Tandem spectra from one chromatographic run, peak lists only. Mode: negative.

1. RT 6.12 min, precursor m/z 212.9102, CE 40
(68.9941; 5)
(99.9241; 2)
(112.9840; 5)
(116.9943; 3)
(118.9229; 100)
(128.9945; 2)
(144.9895; 3)
(152.9952; 3)
(164.9957; 3)
(173.0013; 5)
(192.9900; 12)
(193.0079; 3)
(212.9106; 24)

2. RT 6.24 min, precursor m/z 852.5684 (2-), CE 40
(168.0422; 3)
(255.2331; 23)
(256.2366; 20)
(257.2402; 7)
(283.2440; 3)
(284.2453; 3)
(327.2345; 8)
(328.2366; 12)
(329.2405; 6)
(481.3136; 2)
(790.5386; 2)
(791.5453; 8)
(792.5479; 100)

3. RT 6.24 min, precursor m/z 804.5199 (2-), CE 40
(120.9419; 1)
(122.9832; 2)
(152.9941; 2)
(179.0285; 1)
(198.0153; 1)
(229.1949; 2)
(239.2380; 3)
(283.2424; 11)
(283.7495; 1)
(327.2331; 35)
(375.2326; 2)
(476.2756; 2)
(494.2887; 6)
(531.1370; 1)
(556.2751; 1)
(765.6372; 1)
(772.5028; 5)
(804.5206; 100)

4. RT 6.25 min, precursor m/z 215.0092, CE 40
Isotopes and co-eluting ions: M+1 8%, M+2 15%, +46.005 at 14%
(54.9453; 1)
(116.9941; 5)
(120.9211; 5)
(126.9985; 2)
(128.9942; 5)
(144.0082; 12)
(147.0045; 2)
(166.9917; 9)
(171.0190; 2)
(174.9998; 3)
(182.8602; 9)
(194.9867; 10)
(195.0066; 5)
(215.0099; 100)

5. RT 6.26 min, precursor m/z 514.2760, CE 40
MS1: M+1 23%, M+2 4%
(99.9243; 100)
(101.9402; 2)
(115.9194; 38)
(116.9272; 69)
(131.9146; 2)
(145.9301; 8)
(485.2736; 11)
(514.2756; 27)

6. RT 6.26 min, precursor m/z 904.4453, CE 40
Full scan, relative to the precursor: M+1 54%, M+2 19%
(78.9574; 100)
(95.0488; 8)
(98.9477; 9)
(99.9242; 33)
(115.9194; 27)
(116.9274; 7)
(122.9837; 11)
(146.8994; 6)
(165.9904; 7)
(179.8913; 43)
(180.8997; 13)
(196.8944; 63)
(218.1072; 7)
(248.9160; 9)
(280.2371; 6)
(309.3488; 7)
(516.2236; 7)
(560.2114; 11)
(754.3491; 7)
(788.4959; 8)
(904.4484; 68)

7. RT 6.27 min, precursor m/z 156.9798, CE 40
(113.9249; 100)
(114.9327; 4)

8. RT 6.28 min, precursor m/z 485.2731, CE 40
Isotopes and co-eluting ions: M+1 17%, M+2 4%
(99.9243; 9)
(115.9194; 100)
(116.9272; 96)
(485.2729; 15)

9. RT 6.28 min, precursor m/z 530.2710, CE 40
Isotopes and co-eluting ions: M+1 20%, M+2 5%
(76.9270; 5)
(91.0306; 7)
(99.9243; 69)
(115.9194; 100)
(116.9270; 46)
(143.0508; 6)
(144.9224; 10)
(160.8914; 33)
(161.8932; 69)
(254.9748; 6)
(257.7151; 6)
(295.1461; 6)
(447.4894; 7)
(485.2727; 11)

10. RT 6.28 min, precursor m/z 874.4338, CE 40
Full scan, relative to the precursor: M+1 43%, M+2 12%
(77.0978; 10)
(78.9574; 100)
(99.9243; 26)
(152.9946; 14)
(179.8907; 23)
(184.8277; 10)
(196.8942; 31)
(259.2231; 13)
(267.2329; 26)
(279.2334; 28)
(327.2318; 38)
(530.1997; 15)
(814.3984; 20)
(814.5441; 25)
(874.4413; 43)

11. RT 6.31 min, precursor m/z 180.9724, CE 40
(68.9940; 4)
(92.9923; 74)
(94.9924; 3)
(96.9588; 3)
(104.9942; 3)
(132.9895; 4)
(136.9825; 100)
(160.9844; 3)
(161.0014; 3)
(164.8879; 2)
(180.9725; 16)

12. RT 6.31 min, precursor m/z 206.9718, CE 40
(51.9460; 2)
(68.9941; 6)
(75.0015; 29)
(92.9941; 14)
(94.9920; 3)
(99.9244; 5)
(102.9989; 4)
(116.9944; 15)
(118.9918; 90)
(127.9473; 2)
(138.9988; 5)
(140.9946; 3)
(142.9915; 4)
(155.8196; 3)
(159.0060; 3)
(162.9819; 100)
(164.8945; 38)
(166.9916; 17)
(178.9925; 4)
(186.9831; 4)
(186.9986; 16)
(187.0131; 2)
(206.9722; 28)

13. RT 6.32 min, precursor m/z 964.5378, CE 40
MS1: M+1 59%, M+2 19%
(99.9244; 3)
(115.9193; 100)
(116.9271; 3)
(158.9744; 29)

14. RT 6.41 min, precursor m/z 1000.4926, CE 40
(90.9222; 63)
(90.9323; 57)
(91.9299; 100)
(92.9275; 92)
(107.9249; 41)
(122.0487; 21)
(144.9664; 18)
(147.8806; 22)
(149.9359; 91)
(193.9258; 45)
(442.8906; 22)
(447.3791; 29)
(583.6987; 24)
(687.3895; 25)
(795.1855; 27)

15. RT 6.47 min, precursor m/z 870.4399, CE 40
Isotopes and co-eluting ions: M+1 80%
(78.9575; 100)
(79.0951; 9)
(89.9241; 10)
(99.9245; 34)
(115.9197; 15)
(179.8914; 33)
(180.8996; 15)
(196.8945; 55)
(216.2393; 10)
(233.8591; 8)
(324.0368; 10)
(526.2017; 22)
(588.4728; 12)
(852.4238; 21)
(870.4442; 51)

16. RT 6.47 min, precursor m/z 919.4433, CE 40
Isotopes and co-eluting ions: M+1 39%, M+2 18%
(68.9943; 8)
(70.0657; 7)
(78.9574; 100)
(112.9842; 28)
(130.0239; 6)
(140.0111; 9)
(187.8910; 11)
(238.9725; 6)
(252.9559; 8)
(270.9666; 10)
(440.9435; 7)
(460.2833; 19)
(461.2847; 7)
(519.2161; 10)
(563.2076; 44)
(827.4368; 19)

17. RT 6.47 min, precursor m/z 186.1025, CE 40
(92.9942; 5)
(107.8696; 5)
(116.9942; 11)
(142.8969; 10)
(158.8920; 11)
(170.0714; 21)
(186.1028; 100)

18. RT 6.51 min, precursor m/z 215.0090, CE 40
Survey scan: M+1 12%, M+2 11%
(54.9952; 1)
(65.0752; 1)
(112.9695; 1)
(116.9942; 6)
(126.9990; 2)
(128.9942; 5)
(144.0080; 12)
(147.0046; 2)
(166.9919; 7)
(171.0190; 2)
(175.0001; 2)
(194.9869; 8)
(195.0070; 4)
(203.9591; 2)
(215.0100; 100)

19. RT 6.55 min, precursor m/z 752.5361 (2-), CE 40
(197.6429; 3)
(201.0958; 4)
(227.2020; 44)
(228.2047; 31)
(229.2083; 13)
(233.7211; 3)
(253.2006; 3)
(255.2331; 42)
(256.2368; 36)
(257.2403; 12)
(266.3869; 4)
(372.8978; 3)
(398.5186; 4)
(538.0853; 4)
(581.0763; 4)
(691.5145; 12)
(692.5165; 100)
(715.8499; 4)
(752.5366; 4)
(767.4074; 4)
(799.9440; 5)
(935.5734; 4)

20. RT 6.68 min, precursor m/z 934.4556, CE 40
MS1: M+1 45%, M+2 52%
(68.9410; 4)
(78.9575; 76)
(98.9474; 9)
(99.9244; 18)
(114.9481; 6)
(115.9193; 13)
(141.9589; 16)
(152.9949; 13)
(175.1785; 5)
(178.8832; 6)
(179.8911; 32)
(180.8995; 6)
(196.8941; 100)
(267.9605; 5)
(283.2647; 29)
(327.2325; 7)
(419.2600; 14)
(437.2696; 7)
(455.9395; 5)
(503.1822; 5)
(505.1106; 7)
(544.2144; 10)
(733.8690; 5)
(747.4977; 9)
(788.5270; 8)
(830.4235; 44)
(847.4321; 11)

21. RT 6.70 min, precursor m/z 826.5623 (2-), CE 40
(168.0420; 2)
(254.8593; 2)
(255.2331; 41)
(271.2565; 2)
(279.2319; 26)
(303.2328; 27)
(449.3959; 2)
(480.3080; 3)
(741.4340; 3)
(766.5416; 100)
(1019.7187; 3)
(1267.4009; 3)
(1521.2970; 3)

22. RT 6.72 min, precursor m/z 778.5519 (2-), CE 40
(168.0412; 4)
(227.2016; 7)
(228.2051; 6)
(229.2073; 3)
(253.2174; 17)
(254.2210; 19)
(255.2337; 29)
(256.2365; 20)
(257.2389; 6)
(281.2486; 7)
(282.2510; 9)
(716.5278; 5)
(717.5320; 7)
(718.5323; 100)
(778.5547; 5)

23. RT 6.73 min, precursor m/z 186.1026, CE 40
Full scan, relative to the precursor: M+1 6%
(70.0632; 2)
(92.9945; 3)
(113.8743; 2)
(116.9943; 6)
(145.0758; 6)
(158.8920; 2)
(166.9919; 2)
(170.0718; 18)
(175.8836; 2)
(186.1030; 100)

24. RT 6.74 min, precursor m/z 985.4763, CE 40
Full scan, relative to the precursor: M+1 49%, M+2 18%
(78.9575; 100)
(98.9473; 9)
(99.9245; 23)
(113.1358; 5)
(115.9195; 28)
(116.9270; 41)
(152.9949; 7)
(179.8916; 37)
(180.8995; 20)
(196.8942; 47)
(236.9265; 8)
(283.2642; 11)
(324.9452; 9)
(512.7507; 7)
(547.9167; 7)
(616.0540; 6)
(806.4242; 12)
(949.4584; 20)
(967.4575; 33)
(985.4775; 85)

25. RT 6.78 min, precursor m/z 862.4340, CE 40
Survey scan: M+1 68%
(72.8766; 5)
(78.9575; 100)
(99.9242; 33)
(115.9196; 12)
(116.9262; 7)
(152.9950; 16)
(179.8912; 28)
(180.9001; 7)
(181.9072; 5)
(196.8944; 32)
(241.0120; 9)
(255.2345; 24)
(281.2475; 12)
(282.2541; 9)
(304.3193; 7)
(439.4841; 6)
(518.2006; 14)
(802.3975; 15)
(844.4243; 13)
(862.4340; 25)

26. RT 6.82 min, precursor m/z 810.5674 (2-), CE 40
(114.1712; 4)
(147.7925; 4)
(236.1558; 4)
(257.2271; 5)
(279.2335; 15)
(299.1626; 4)
(301.2158; 26)
(466.3318; 7)
(723.5071; 6)
(750.5475; 100)

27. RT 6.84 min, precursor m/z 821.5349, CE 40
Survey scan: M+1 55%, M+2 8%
(78.9576; 29)
(133.8531; 9)
(138.0051; 7)
(152.9948; 19)
(283.2661; 40)
(327.2332; 66)
(574.7505; 9)
(775.8843; 8)
(821.5389; 100)

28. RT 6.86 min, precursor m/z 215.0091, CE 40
(102.9983; 2)
(116.9945; 3)
(128.9942; 3)
(130.9943; 2)
(144.0078; 14)
(151.0011; 2)
(166.9915; 8)
(171.0051; 2)
(171.0194; 3)
(175.0001; 3)
(194.9868; 5)
(195.0059; 3)
(215.0099; 100)

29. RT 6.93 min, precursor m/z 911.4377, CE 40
(78.9575; 100)
(96.9680; 17)
(152.9948; 25)
(223.0017; 8)
(241.0125; 39)
(255.2344; 3)
(256.2368; 2)
(283.2639; 49)
(309.2789; 3)
(315.0488; 2)
(329.2499; 16)
(419.2578; 9)
(452.2771; 3)
(511.2127; 2)
(555.1979; 5)
(581.3134; 8)
(819.4250; 3)

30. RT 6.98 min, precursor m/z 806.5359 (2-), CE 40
(117.7738; 7)
(265.7612; 7)
(303.2321; 34)
(329.2493; 32)
(615.6065; 8)
(774.5179; 9)
(806.5377; 100)

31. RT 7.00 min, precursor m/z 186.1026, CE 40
(80.9373; 3)
(99.9240; 4)
(116.9942; 7)
(118.9327; 3)
(170.0714; 20)
(186.1030; 100)

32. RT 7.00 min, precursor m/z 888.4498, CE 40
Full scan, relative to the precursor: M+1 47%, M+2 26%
(78.9575; 100)
(96.9678; 6)
(99.9244; 24)
(110.8759; 3)
(114.9476; 4)
(115.9193; 11)
(116.9274; 4)
(141.9585; 8)
(152.9946; 13)
(176.8787; 4)
(179.8914; 21)
(180.8995; 11)
(187.8160; 4)
(196.0371; 5)
(196.8946; 34)
(198.0893; 4)
(240.9394; 4)
(241.0137; 4)
(281.2486; 22)
(284.2687; 5)
(417.2457; 5)
(511.4089; 4)
(544.2151; 14)
(562.2297; 4)
(782.7336; 4)
(828.4086; 13)
(870.4477; 12)
(888.4445; 19)

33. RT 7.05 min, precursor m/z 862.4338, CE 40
(78.9575; 100)
(96.9682; 15)
(99.9243; 12)
(114.9479; 5)
(115.9191; 6)
(116.9270; 2)
(141.9590; 4)
(152.9949; 20)
(178.8844; 3)
(179.8914; 13)
(180.8993; 3)
(196.0378; 4)
(196.8946; 18)
(223.0020; 5)
(241.0121; 26)
(242.0150; 4)
(255.2342; 15)
(279.2326; 22)
(280.2368; 18)
(283.2640; 28)
(284.2671; 16)
(419.2597; 3)
(518.2011; 10)
(581.3062; 3)
(582.3136; 4)
(760.4991; 3)
(802.3910; 8)
(844.4241; 8)
(862.4395; 9)

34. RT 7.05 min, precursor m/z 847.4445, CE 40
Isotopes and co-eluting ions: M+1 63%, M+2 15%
(78.9575; 61)
(99.9244; 10)
(115.9195; 24)
(116.9274; 13)
(121.9449; 3)
(152.9954; 7)
(172.9536; 4)
(179.8911; 20)
(180.8995; 10)
(183.9800; 3)
(196.8943; 28)
(255.2336; 16)
(256.7095; 4)
(281.2494; 11)
(351.3302; 4)
(654.2946; 4)
(756.4058; 6)
(764.2879; 4)
(847.4452; 100)

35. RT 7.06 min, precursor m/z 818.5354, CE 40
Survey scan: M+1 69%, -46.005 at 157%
(60.9816; 17)
(78.9576; 44)
(85.8895; 16)
(131.0751; 15)
(233.0446; 17)
(283.2634; 45)
(295.2857; 16)
(327.2341; 77)
(368.8212; 19)
(818.5389; 100)

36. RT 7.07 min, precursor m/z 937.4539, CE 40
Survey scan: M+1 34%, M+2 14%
(68.9476; 8)
(72.9143; 8)
(78.9575; 100)
(99.9162; 9)
(104.9313; 9)
(140.0104; 9)
(158.0989; 8)
(196.0382; 16)
(214.0493; 8)
(266.8947; 8)
(270.9620; 8)
(281.2498; 23)
(282.2548; 10)
(354.8036; 8)
(428.6932; 9)
(439.0749; 9)
(478.2944; 14)
(553.2221; 12)
(556.5715; 9)
(580.2241; 9)
(581.2155; 41)
(614.2252; 10)
(730.0822; 9)
(845.4448; 20)

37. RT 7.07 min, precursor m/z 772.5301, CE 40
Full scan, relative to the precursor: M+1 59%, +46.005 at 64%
(73.9334; 6)
(78.9577; 24)
(86.9992; 6)
(286.8685; 7)
(329.2491; 100)
(460.2831; 14)
(629.0471; 7)
(772.5345; 20)

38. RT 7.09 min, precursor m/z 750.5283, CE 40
(78.9575; 100)
(152.9945; 4)
(168.0422; 22)
(169.0456; 3)
(255.2330; 4)
(256.2368; 6)
(257.2391; 3)
(281.2477; 11)
(282.2519; 13)
(283.2556; 8)
(284.2584; 3)
(689.5660; 6)
(690.5657; 64)
(750.5261; 22)

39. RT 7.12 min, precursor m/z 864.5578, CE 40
(69.9656; 8)
(78.9575; 86)
(96.9683; 9)
(152.9946; 19)
(198.0153; 7)
(199.8654; 7)
(241.0125; 10)
(269.2482; 81)
(269.2719; 7)
(279.2343; 14)
(280.2380; 19)
(281.2386; 9)
(283.2419; 10)
(284.2675; 19)
(327.2333; 91)
(441.2011; 7)
(494.3242; 14)
(795.0139; 8)
(804.5577; 89)
(864.5618; 100)

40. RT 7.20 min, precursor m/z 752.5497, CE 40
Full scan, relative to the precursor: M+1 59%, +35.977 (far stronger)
(78.9574; 28)
(158.0264; 13)
(255.2332; 77)
(281.2485; 100)
(282.2557; 6)
(409.0778; 5)
(489.5220; 5)
(517.8082; 6)
(610.2769; 6)
(733.0427; 5)
(752.5516; 93)

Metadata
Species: Mus musculus
MS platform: Thermo Q Exactive Plus Orbitrap
Genotype: Fgf21 floxed control (wild type)
Treatment: transverse aortic constriction
Method: negative ion mode, reversed phase C18
Time: 3 days post-surgery
Material: heart
Sample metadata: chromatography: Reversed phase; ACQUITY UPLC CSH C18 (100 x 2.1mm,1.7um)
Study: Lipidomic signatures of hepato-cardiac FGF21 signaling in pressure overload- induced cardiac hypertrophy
